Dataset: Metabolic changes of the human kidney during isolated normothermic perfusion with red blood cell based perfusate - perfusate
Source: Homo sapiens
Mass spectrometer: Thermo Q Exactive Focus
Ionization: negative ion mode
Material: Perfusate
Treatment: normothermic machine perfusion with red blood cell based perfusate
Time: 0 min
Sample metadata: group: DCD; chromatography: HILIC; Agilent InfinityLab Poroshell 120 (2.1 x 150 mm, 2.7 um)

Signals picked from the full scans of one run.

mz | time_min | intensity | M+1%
223.097 | 1.49 | 1.1e6 | 11
297.243 | 1.49 | 1.0e6 | 19
185.154 | 1.49 | 4.1e5 | -
433.223 | 1.49 | 3.9e5 | 30
225.186 | 1.49 | 3.5e5 | -
213.186 | 1.49 | 3.3e5 | -
509.748 | 1.49 | 3.2e5 | 40
157.123 | 1.50 | 5.1e6 | 9
293.175 | 1.50 | 1.2e6 | 19
300.376 | 1.50 | 5.6e5 | 15
271.228 | 1.50 | 5.4e5 | 20
595.493 | 1.50 | 4.9e5 | 36
169.123 | 1.50 | 4.4e5 | -
398.486 | 1.50 | 4.2e5 | 17
593.478 | 1.50 | 3.8e5 | 42
269.212 | 1.50 | 3.6e5 | -
299.259 | 1.50 | 3.5e5 | -
151.051 | 1.50 | 3.3e5 | -
129.055 | 1.50 | 2.4e6 | 6
286.078 | 1.50 | 2.0e6 | 7
187.134 | 1.50 | 1.9e6 | 9
416.156 | 1.50 | 1.2e6 | 20
167.020 | 1.50 | 4.8e5 | -
225.110 | 1.51 | 4.6e5 | -
166.054 | 1.52 | 1.2e6 | -
141.017 | 1.52 | 6.7e6 | -
346.099 | 1.52 | 5.1e6 | 11
165.019 | 1.52 | 1.1e6 | -
84.009 | 1.55 | 4.5e5 | -
157.872 | 1.55 | 3.3e5 | -
155.874 | 1.55 | 6.4e5 | -
243.899 | 1.58 | 5.8e5 | -
143.107 | 1.62 | 1.2e8 | 9
187.134 | 1.62 | 1.0e6 | 11
203.129 | 1.62 | 9.6e5 | 9
225.110 | 1.62 | 6.5e5 | 12
353.160 | 1.63 | 9.4e6 | 18
160.106 | 1.63 | 1.4e6 | -
416.156 | 1.63 | 1.3e6 | 19
141.092 | 1.63 | 1.3e6 | 8
157.087 | 1.63 | 7.1e5 | 10
242.176 | 1.63 | 4.1e5 | 14
319.139 | 1.63 | 3.4e5 | 16
89.024 | 1.67 | 3.8e5 | -
120.038 | 1.67 | 5.5e5 | -
159.102 | 1.68 | 1.6e7 | -
146.966 | 1.73 | 2.0e6 | -
243.899 | 1.73 | 1.2e6 | -
245.894 | 1.73 | 4.3e5 | -
216.880 | 1.77 | 3.8e5 | -
134.865 | 1.77 | 4.5e5 | -
132.868 | 1.78 | 6.9e5 | -
189.861 | 1.78 | 5.0e5 | -
191.858 | 1.79 | 3.6e5 | -
134.894 | 1.81 | 1.1e7 | -
136.892 | 1.81 | 3.0e6 | -
135.895 | 1.81 | 1.1e6 | -
132.900 | 1.82 | 5.9e5 | -
117.004 | 1.87 | 4.1e5 | -
182.093 | 1.90 | 6.9e5 | 8
172.958 | 1.90 | 5.3e5 | -
115.921 | 1.91 | 2.0e6 | 13
130.944 | 1.91 | 1.5e6 | -
94.980 | 1.91 | 1.1e6 | -
230.012 | 1.92 | 3.3e5 | -
155.001 | 1.93 | 5.6e6 | 2
239.095 | 1.94 | 1.6e6 | 6
325.184 | 1.96 | 4.7e5 | 19
311.168 | 1.96 | 4.6e5 | 20
121.031 | 1.98 | 4.6e5 | -
118.927 | 1.98 | 4.6e5 | -
117.928 | 1.98 | 1.9e6 | 7
156.996 | 1.98 | 1.3e6 | 6
114.934 | 1.98 | 7.1e5 | -
116.928 | 1.99 | 1.6e7 | -
281.248 | 1.99 | 9.4e6 | 19
279.233 | 1.99 | 4.7e6 | 17
87.009 | 1.99 | 4.0e6 | -
165.019 | 1.99 | 1.3e6 | -
377.236 | 1.99 | 5.3e5 | 21
283.264 | 1.99 | 2.5e7 | 19
379.251 | 1.99 | 1.3e6 | 21
224.062 | 1.99 | 4.8e5 | 19
277.217 | 1.99 | 4.7e5 | 20
317.225 | 1.99 | 3.7e5 | 24
132.954 | 1.99 | 3.2e5 | -
255.233 | 2.00 | 4.9e7 | 18
351.220 | 2.00 | 2.4e6 | 18
253.217 | 2.00 | 2.2e6 | 15
269.248 | 2.00 | 1.0e6 | 18
291.209 | 2.00 | 1.0e6 | 16
319.240 | 2.00 | 9.2e5 | 19
241.217 | 2.01 | 1.7e6 | 15
350.358 | 2.01 | 1.0e6 | 15
315.253 | 2.01 | 6.2e5 | 27
278.994 | 2.01 | 5.7e5 | -
225.007 | 2.01 | 5.1e5 | -
254.371 | 2.01 | 2.3e7 | 14
253.365 | 2.01 | 5.2e6 | -
227.201 | 2.01 | 3.5e6 | 13
151.051 | 2.01 | 1.1e6 | 8
130.957 | 2.01 | 9.3e5 | -
314.392 | 2.01 | 7.4e5 | 18
252.358 | 2.01 | 6.4e5 | -
425.173 | 2.01 | 6.4e5 | 25
78.919 | 2.01 | 5.6e5 | -
322.055 | 2.02 | 4.0e6 | 7
80.917 | 2.02 | 6.7e5 | -
223.097 | 2.02 | 6.2e5 | 12
243.992 | 2.02 | 5.9e5 | -
199.170 | 2.02 | 8.6e5 | 12
387.181 | 2.02 | 6.2e5 | 26
380.013 | 2.02 | 3.3e5 | -
277.144 | 2.03 | 1.0e6 | 15
119.947 | 2.03 | 4.6e5 | -
157.123 | 2.04 | 5.2e6 | 10
171.139 | 2.04 | 1.4e6 | -
129.056 | 2.05 | 3.7e6 | 6
143.107 | 2.06 | 4.4e8 | 9
203.128 | 2.06 | 2.8e6 | 11
287.222 | 2.06 | 2.4e6 | 16
225.110 | 2.06 | 1.3e6 | 10
309.204 | 2.06 | 4.6e5 | 19
293.175 | 2.06 | 3.7e5 | -
416.156 | 2.06 | 3.5e5 | -
201.066 | 2.06 | 3.3e5 | -
115.007 | 2.07 | 1.0e6 | -
143.152 | 2.09 | 9.6e5 | -
115.007 | 2.09 | 8.7e5 | -
194.905 | 2.10 | 2.2e6 | -
195.905 | 2.10 | 3.7e5 | -
129.092 | 2.13 | 7.3e5 | -
141.092 | 2.17 | 3.4e6 | 8
134.865 | 2.21 | 5.1e5 | -
187.134 | 2.24 | 6.3e5 | 11
115.076 | 2.30 | 2.7e6 | 7
353.160 | 2.62 | 1.2e7 | 20
389.136 | 2.62 | 3.5e6 | 18
195.079 | 2.72 | 3.6e5 | -
87.009 | 2.89 | 2.0e6 | 3
171.008 | 2.96 | 2.1e6 | -
319.139 | 3.00 | 6.0e5 | 16
124.991 | 3.01 | 4.3e5 | -
279.039 | 3.02 | 7.1e5 | -
121.029 | 3.08 | 1.0e6 | -
92.928 | 3.19 | 1.3e6 | -
194.046 | 3.19 | 1.1e6 | 8
135.031 | 3.21 | 2.2e7 | 5
171.008 | 3.21 | 5.9e6 | 6
151.026 | 3.21 | 4.7e6 | 5
142.973 | 3.35 | 2.9e6 | -
195.976 | 3.35 | 1.8e6 | -
144.970 | 3.35 | 9.6e5 | -
197.973 | 3.35 | 8.6e5 | -
140.976 | 3.35 | 2.7e6 | -
208.934 | 3.35 | 5.3e5 | -
125.946 | 3.36 | 5.1e5 | -
193.979 | 3.39 | 1.3e6 | -
87.972 | 3.39 | 9.7e5 | -
123.949 | 3.39 | 5.3e5 | -
198.954 | 3.39 | 4.1e5 | -
330.918 | 3.39 | 4.0e5 | -
94.925 | 3.41 | 8.9e5 | -
70.946 | 3.42 | 1.6e6 | -
72.943 | 3.42 | 1.3e6 | -
89.969 | 3.42 | 7.4e5 | -
252.941 | 3.43 | 4.5e5 | -
158.939 | 3.48 | 1.1e6 | -
162.842 | 3.50 | 7.0e5 | -
164.839 | 3.53 | 6.9e5 | -
166.835 | 3.53 | 3.2e5 | -
220.971 | 3.54 | 6.2e5 | -
369.155 | 3.59 | 4.2e6 | 18
238.912 | 3.59 | 3.6e5 | -
150.025 | 3.59 | 2.1e6 | -
96.970 | 3.59 | 1.3e6 | -
385.150 | 3.59 | 6.7e5 | -
148.028 | 3.60 | 6.2e6 | -
98.967 | 3.63 | 4.6e5 | -
407.128 | 3.63 | 4.6e5 | 20
405.132 | 3.64 | 1.5e6 | -
174.964 | 3.64 | 5.8e5 | 12
159.939 | 3.65 | 4.8e5 | -
160.935 | 3.65 | 1.8e6 | -
131.071 | 3.71 | 2.4e6 | -
175.047 | 3.90 | 4.3e5 | -
137.891 | 3.95 | 4.6e5 | -
134.894 | 3.96 | 1.7e7 | -
136.891 | 3.96 | 5.1e6 | -
132.900 | 3.96 | 1.0e6 | -
135.894 | 3.98 | 1.8e6 | -
112.051 | 4.01 | 1.6e7 | 4
119.947 | 4.05 | 4.3e5 | -
125.024 | 4.10 | 4.6e5 | -
432.151 | 4.18 | 3.5e5 | 19
178.051 | 4.22 | 2.4e6 | -
115.007 | 4.38 | 1.0e6 | -
133.077 | 4.61 | 4.2e5 | -
194.905 | 4.80 | 1.1e6 | -
267.073 | 4.93 | 9.5e5 | 11
146.966 | 5.01 | 2.1e6 | -
147.092 | 5.19 | 1.1e6 | -
158.072 | 5.35 | 9.6e5 | -
146.983 | 5.35 | 4.8e5 | -
186.045 | 5.36 | 5.2e6 | -
186.103 | 5.36 | 2.3e6 | 13
171.027 | 5.36 | 1.0e6 | 6
161.913 | 5.36 | 4.0e5 | -
170.082 | 5.39 | 3.8e5 | -
90.027 | 5.44 | 3.4e6 | -
201.038 | 5.45 | 1.9e6 | -
185.012 | 5.45 | 4.1e5 | -
179.056 | 5.45 | 3.6e6 | -
89.002 | 5.46 | 3.4e5 | -
89.024 | 5.51 | 9.8e7 | -
187.042 | 5.53 | 2.1e7 | 7
89.047 | 5.56 | 3.2e5 | -
376.110 | 5.59 | 4.9e5 | -
89.002 | 5.60 | 3.2e5 | -
91.028 | 5.65 | 6.6e5 | -
214.135 | 5.78 | 3.5e5 | -
200.119 | 5.85 | 7.0e5 | -
311.070 | 5.90 | 4.2e5 | -
364.096 | 6.06 | 8.0e5 | 17
263.103 | 6.34 | 1.6e6 | -
326.099 | 6.34 | 4.2e5 | -
117.004 | 6.49 | 3.5e5 | -
103.040 | 6.76 | 1.5e6 | -
243.899 | 6.81 | 4.6e5 | -
170.045 | 7.00 | 5.5e5 | -
277.073 | 7.29 | 4.3e5 | -
135.971 | 7.30 | 3.8e5 | -
73.029 | 7.34 | 8.3e5 | -
278.981 | 7.56 | 8.1e5 | -
215.032 | 7.64 | 7.8e6 | 6
225.061 | 7.67 | 5.6e5 | -
367.104 | 7.68 | 7.1e5 | -
242.051 | 7.71 | 4.8e6 | -
143.035 | 7.72 | 6.3e5 | -
359.119 | 7.74 | 5.7e5 | -
180.059 | 7.75 | 6.1e5 | -
222.076 | 7.78 | 3.9e5 | -
240.080 | 7.82 | 5.0e5 | -
113.024 | 7.82 | 6.5e5 | -
161.045 | 7.85 | 1.1e6 | -
101.024 | 7.85 | 6.9e5 | -
179.056 | 7.86 | 9.3e6 | -
239.077 | 7.86 | 5.8e6 | -
143.035 | 7.90 | 6.7e5 | -
269.087 | 7.91 | 5.3e5 | -
246.121 | 7.94 | 3.9e5 | -
186.100 | 7.96 | 3.4e5 | -
369.120 | 8.01 | 1.7e6 | -
368.124 | 8.01 | 4.4e5 | -
167.021 | 8.01 | 4.1e6 | 5
237.077 | 8.11 | 2.4e6 | 11
271.103 | 8.13 | 6.2e5 | -
266.088 | 8.14 | 4.2e5 | 12
181.071 | 8.19 | 4.1e7 | -
217.048 | 8.19 | 1.2e7 | 6
163.061 | 8.19 | 4.1e5 | -
244.067 | 8.23 | 1.0e7 | 6
241.093 | 8.23 | 4.4e6 | -
182.075 | 8.25 | 2.8e6 | 17
242.096 | 8.25 | 3.4e5 | -
146.046 | 8.28 | 9.4e5 | 5
310.114 | 8.29 | 4.7e6 | 11
370.140 | 8.29 | 1.7e6 | -
227.077 | 8.29 | 3.9e5 | -
308.098 | 8.30 | 9.0e5 | 13
128.035 | 8.30 | 1.3e7 | 6
227.960 | 8.31 | 3.5e5 | -
112.985 | 8.32 | 3.4e5 | -
371.136 | 8.35 | 6.6e6 | 13
132.868 | 8.37 | 1.3e6 | -
280.997 | 8.37 | 4.1e5 | -
171.066 | 8.40 | 5.1e5 | 8
185.056 | 8.42 | 3.3e6 | 7
164.071 | 8.42 | 1.5e6 | -
367.135 | 8.43 | 6.3e5 | 13
103.004 | 8.44 | 1.2e6 | 3
285.045 | 8.51 | 3.7e5 | -
131.090 | 8.59 | 4.0e5 | -
130.087 | 8.62 | 6.1e6 | -
136.863 | 8.79 | 3.2e5 | -
123.021 | 8.80 | 4.5e5 | -
203.082 | 8.89 | 8.8e5 | 11
128.035 | 8.94 | 2.8e6 | 5
176.092 | 8.96 | 5.0e5 | 8
134.865 | 9.02 | 1.3e6 | -
148.043 | 9.05 | 5.2e5 | -
185.056 | 9.29 | 7.8e5 | -
180.066 | 9.47 | 1.5e6 | -
116.071 | 9.47 | 1.4e6 | -
124.007 | 9.55 | 1.6e6 | -
114.056 | 9.66 | 7.5e5 | 6
127.001 | 9.76 | 7.1e5 | -
146.966 | 9.78 | 2.0e6 | -
231.023 | 9.78 | 3.2e5 | -
105.019 | 9.79 | 3.2e5 | -
172.958 | 9.81 | 4.1e5 | -
156.990 | 9.83 | 4.9e5 | -
141.017 | 9.90 | 1.3e7 | 5
105.019 | 9.97 | 4.6e5 | 3
135.030 | 9.99 | 4.3e5 | -
234.975 | 10.13 | 3.5e5 | -
215.032 | 10.14 | 3.8e5 | 7
123.021 | 10.14 | 1.0e6 | -
179.056 | 10.17 | 1.5e6 | 7
239.077 | 10.18 | 1.6e6 | -
242.051 | 10.18 | 6.3e5 | -
135.030 | 10.25 | 3.9e5 | -
135.030 | 10.39 | 4.7e5 | -
88.040 | 10.42 | 2.2e6 | 3
159.077 | 10.44 | 5.2e5 | 6
193.035 | 10.48 | 1.5e6 | -
247.989 | 10.48 | 3.5e5 | -
118.051 | 10.49 | 1.1e6 | -
187.097 | 10.70 | 4.8e5 | 9
103.003 | 10.74 | 3.3e5 | -
165.019 | 10.76 | 3.2e6 | -
131.046 | 10.76 | 3.6e5 | 5
145.014 | 10.77 | 9.1e5 | 5
127.051 | 10.79 | 4.0e5 | -
145.061 | 10.80 | 7.2e6 | 6
195.050 | 10.80 | 1.6e6 | 6
194.905 | 10.80 | 1.1e6 | -
232.046 | 10.80 | 3.4e5 | 9
194.915 | 10.81 | 3.5e5 | -
104.035 | 10.84 | 6.4e5 | -
129.019 | 10.87 | 3.0e6 | -
111.008 | 10.87 | 3.4e5 | 5
173.009 | 10.88 | 1.1e7 | 7
457.028 | 10.88 | 5.0e5 | -
715.212 | 10.88 | 3.4e5 | 27
723.197 | 10.89 | 5.0e5 | -
356.992 | 10.90 | 5.5e5 | -
85.029 | 10.90 | 4.1e5 | -
352.996 | 10.92 | 1.8e6 | 9
94.990 | 10.92 | 7.6e5 | -
173.496 | 10.93 | 4.7e5 | -
348.000 | 10.94 | 1.8e7 | -
357.103 | 10.96 | 2.4e7 | 14
348.998 | 10.96 | 6.6e6 | -
172.998 | 10.97 | 3.3e6 | -
173.995 | 10.97 | 1.3e6 | -
347.002 | 10.98 | 1.5e7 | -
350.995 | 10.98 | 7.3e5 | -
455.070 | 11.00 | 4.5e6 | 13
350.001 | 11.00 | 7.1e5 | -
351.997 | 11.00 | 4.1e5 | -
128.035 | 11.01 | 3.3e5 | -
146.046 | 11.02 | 4.4e6 | 5
157.091 | 11.02 | 5.2e6 | -
156.084 | 11.02 | 5.9e5 | -
133.050 | 11.07 | 5.2e5 | -
158.939 | 11.07 | 5.0e5 | -
389.050 | 11.08 | 3.6e6 | 11
391.008 | 11.08 | 9.1e5 | 19
156.022 | 11.09 | 2.5e6 | 15
157.021 | 11.09 | 3.7e5 | -
96.960 | 11.09 | 2.6e6 | -
313.052 | 11.10 | 8.3e6 | 19
87.009 | 11.12 | 1.1e6 | -
117.019 | 11.13 | 5.8e5 | 5
215.067 | 11.14 | 1.3e6 | -
291.083 | 11.14 | 4.2e7 | 11
121.029 | 11.14 | 5.5e5 | -
293.087 | 11.17 | 6.7e5 | 11
426.997 | 11.17 | 3.4e5 | -
464.991 | 11.18 | 3.9e5 | 13
174.898 | 11.19 | 1.2e6 | 2
172.900 | 11.19 | 1.2e6 | -
120.038 | 11.20 | 9.0e5 | -
112.985 | 11.20 | 4.6e5 | -
128.951 | 11.21 | 4.0e5 | -
164.011 | 11.21 | 2.0e7 | 11
330.033 | 11.21 | 4.7e6 | 15
333.022 | 11.21 | 8.5e5 | -
166.007 | 11.22 | 4.4e5 | 10
659.066 | 11.22 | 4.0e5 | 23
329.029 | 11.23 | 4.4e7 | -
351.011 | 11.23 | 5.5e5 | -
616.115 | 11.23 | 5.5e5 | 26
329.531 | 11.24 | 4.6e5 | -
145.050 | 11.25 | 5.7e5 | 8
416.095 | 11.32 | 3.3e5 | -
288.072 | 11.37 | 1.7e7 | 12
387.997 | 11.37 | 4.1e5 | 18
270.061 | 11.37 | 3.5e5 | 12
563.182 | 11.40 | 4.4e6 | 21
503.161 | 11.40 | 2.1e6 | 19
177.040 | 11.40 | 3.2e5 | -
289.104 | 11.50 | 4.0e6 | 10
227.004 | 11.50 | 4.0e5 | -
94.980 | 11.52 | 1.5e6 | -
389.060 | 11.52 | 7.5e5 | -
286.078 | 11.55 | 4.2e6 | -
366.044 | 11.55 | 9.4e5 | 11
194.905 | 11.55 | 8.4e5 | -
